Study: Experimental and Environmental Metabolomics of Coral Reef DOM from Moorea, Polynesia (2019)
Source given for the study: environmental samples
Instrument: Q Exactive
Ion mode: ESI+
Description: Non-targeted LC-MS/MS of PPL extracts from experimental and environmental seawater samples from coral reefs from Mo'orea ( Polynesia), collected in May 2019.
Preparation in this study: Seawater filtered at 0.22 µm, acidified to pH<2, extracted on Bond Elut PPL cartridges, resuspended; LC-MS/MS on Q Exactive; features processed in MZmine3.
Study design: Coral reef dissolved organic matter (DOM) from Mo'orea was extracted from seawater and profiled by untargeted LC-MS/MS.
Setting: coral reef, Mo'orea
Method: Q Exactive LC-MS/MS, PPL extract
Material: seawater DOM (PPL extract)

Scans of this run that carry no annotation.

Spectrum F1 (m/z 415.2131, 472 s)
349.1650, 10000 | 367.1760, 9502 | 381.1945, 8696 | 303.1594, 7153 | 321.1700, 6567 | 367.1379, 6431 | 363.1804, 5928 | 289.1438, 5698 | 331.1544, 5396 | 321.1332, 5044 | 261.1488, 5024 | 271.1331, 4868 | 317.1386, 4795 | 229.1233, 4326
